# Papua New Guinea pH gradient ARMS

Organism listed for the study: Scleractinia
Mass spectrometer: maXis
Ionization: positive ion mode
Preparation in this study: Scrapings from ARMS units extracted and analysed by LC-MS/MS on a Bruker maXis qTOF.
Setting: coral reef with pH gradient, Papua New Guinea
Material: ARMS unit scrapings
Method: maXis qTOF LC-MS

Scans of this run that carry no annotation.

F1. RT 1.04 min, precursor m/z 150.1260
peaks = [(89.965,13),(98.963,10),(106.068,9),(112.893,5),(119.076,14),(120.081,13),(134.097,100),(135.104,63),(136.103,10),(146.103,10)]

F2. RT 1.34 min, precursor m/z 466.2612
peaks = [(126.054,16),(169.130,25),(173.089,23),(195.112,15),(197.128,44),(198.125,18),(270.144,100),(271.145,16),(294.179,19),(367.197,36)]

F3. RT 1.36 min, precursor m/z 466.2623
peaks = [(126.058,18),(169.133,36),(173.090,51),(195.111,22),(197.129,25),(270.143,100),(271.142,15),(356.901,14),(367.200,47),(367.930,12)]

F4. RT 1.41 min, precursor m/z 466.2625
peaks = [(98.060,23),(113.071,14),(167.118,20),(169.132,50),(173.091,65),(195.112,27),(197.127,52),(270.145,100),(367.199,59),(442.877,13)]

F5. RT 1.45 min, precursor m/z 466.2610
peaks = [(126.056,14),(169.134,39),(173.091,45),(182.135,10),(195.113,21),(197.059,11),(197.126,15),(258.045,10),(270.144,100),(367.195,28)]

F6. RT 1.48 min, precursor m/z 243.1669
peaks = [(109.101,13),(115.957,12),(152.110,13),(162.941,11),(174.897,13),(185.917,11),(192.029,13),(197.163,100),(198.165,11),(243.168,21)]

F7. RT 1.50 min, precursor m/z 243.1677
peaks = [(101.953,12),(114.958,12),(120.018,13),(120.084,14),(180.893,13),(190.035,14),(197.163,100),(198.166,17),(199.170,12),(243.170,54)]

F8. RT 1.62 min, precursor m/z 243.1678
peaks = [(98.094,5),(116.103,5),(117.108,5),(124.112,7),(128.109,7),(144.104,5),(152.102,5),(197.164,100),(198.165,21),(243.170,28)]

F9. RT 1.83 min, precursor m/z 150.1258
peaks = [(94.064,18),(97.993,15),(105.056,17),(115.052,21),(116.932,18),(120.081,15),(134.099,58),(135.103,100),(136.110,50),(150.124,17)]

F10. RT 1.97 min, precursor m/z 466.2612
peaks = [(169.133,100),(173.092,76),(174.098,34),(197.129,49),(270.145,91),(273.902,23),(357.869,19),(367.198,41),(369.201,21),(440.860,19)]

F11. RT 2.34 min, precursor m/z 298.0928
peaks = [(119.035,15),(120.039,13),(136.062,100),(137.068,15),(151.093,13),(158.933,15),(162.028,14),(196.044,17),(204.940,15),(233.985,14)]

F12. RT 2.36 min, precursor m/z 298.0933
peaks = [(105.069,16),(109.049,14),(119.037,16),(136.062,100),(137.067,14),(158.927,15),(164.995,14),(169.020,16),(171.941,17),(251.113,14)]

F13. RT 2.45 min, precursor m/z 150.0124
peaks = [(90.913,14),(121.067,15),(133.084,9),(134.094,49),(134.943,13),(135.102,100),(135.163,6),(136.102,13),(139.064,18),(148.031,14)]

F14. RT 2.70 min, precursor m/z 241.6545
peaks = [(112.086,55),(151.124,23),(157.107,29),(166.130,17),(167.119,21),(193.146,16),(195.111,100),(197.165,25),(207.144,18),(212.138,20)]

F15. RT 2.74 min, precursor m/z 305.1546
peaks = [(98.973,11),(112.054,11),(127.077,11),(130.999,12),(152.056,29),(155.117,14),(177.890,12),(197.009,13),(284.950,13),(305.158,100)]

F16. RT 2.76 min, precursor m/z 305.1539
peaks = [(130.096,15),(155.023,13),(158.013,12),(165.935,13),(189.051,14),(197.003,13),(197.161,15),(218.096,14),(220.025,13),(305.157,100)]

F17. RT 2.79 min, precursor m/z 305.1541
peaks = [(115.063,9),(129.108,9),(152.139,10),(167.905,9),(197.165,13),(198.171,10),(226.026,9),(242.184,9),(276.113,11),(305.156,100)]

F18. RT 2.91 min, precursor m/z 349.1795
peaks = [(101.952,17),(102.055,17),(127.035,20),(129.097,22),(146.938,20),(156.065,21),(186.085,19),(262.072,19),(267.038,18),(349.181,100)]

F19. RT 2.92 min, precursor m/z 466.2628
peaks = [(169.131,69),(173.091,66),(174.096,16),(195.106,20),(196.114,16),(197.124,26),(270.142,100),(271.145,18),(367.199,42),(368.201,18)]

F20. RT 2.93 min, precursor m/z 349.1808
peaks = [(136.074,10),(160.918,8),(201.074,8),(206.040,8),(211.120,8),(217.100,8),(274.109,9),(277.977,8),(292.136,8),(349.183,100)]

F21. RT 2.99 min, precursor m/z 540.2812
peaks = [(126.053,13),(169.133,33),(195.114,22),(197.127,45),(247.110,78),(344.164,100),(345.165,15),(346.167,14),(441.216,64),(442.218,20)]

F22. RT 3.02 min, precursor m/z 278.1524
peaks = [(112.086,17),(115.056,13),(130.063,22),(132.081,61),(159.091,100),(170.059,70),(175.119,50),(212.136,26),(255.144,30),(272.170,20)]

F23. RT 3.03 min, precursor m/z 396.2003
peaks = [(195.086,12),(209.108,12),(264.932,14),(268.948,13),(301.072,12),(337.988,14),(376.168,12),(379.197,11),(393.213,33),(394.213,100)]

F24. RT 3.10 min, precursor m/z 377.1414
peaks = [(130.067,20),(130.101,18),(223.082,21),(235.100,16),(243.086,100),(244.017,18),(244.092,19),(293.270,16),(296.133,19),(314.136,17)]

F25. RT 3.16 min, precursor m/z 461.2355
peaks = [(153.102,35),(171.113,100),(199.110,27),(263.137,95),(264.143,27),(265.097,24),(299.137,27),(360.189,65),(361.199,39),(458.188,23)]

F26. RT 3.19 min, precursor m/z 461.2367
peaks = [(131.076,17),(153.100,18),(168.118,19),(171.112,92),(199.108,39),(206.137,23),(263.137,100),(360.188,20),(361.198,22),(424.201,17)]

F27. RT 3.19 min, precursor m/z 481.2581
peaks = [(104.057,6),(127.034,6),(296.154,7),(297.103,6),(314.136,7),(330.923,7),(330.995,6),(407.862,8),(439.198,6),(481.263,100)]

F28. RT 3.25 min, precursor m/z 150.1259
peaks = [(108.081,7),(120.079,17),(122.097,13),(132.078,6),(134.096,36),(134.944,8),(135.104,100),(136.103,13),(137.109,7),(150.128,10)]

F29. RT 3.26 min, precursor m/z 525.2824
peaks = [(116.066,14),(123.044,9),(166.089,9),(202.134,11),(262.143,10),(353.136,9),(401.485,9),(416.164,10),(446.271,9),(525.287,100)]

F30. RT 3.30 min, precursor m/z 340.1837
peaks = [(116.071,100),(127.086,12),(129.078,11),(152.109,21),(188.064,11),(197.127,23),(198.136,10),(209.163,11),(230.128,13),(231.023,11)]
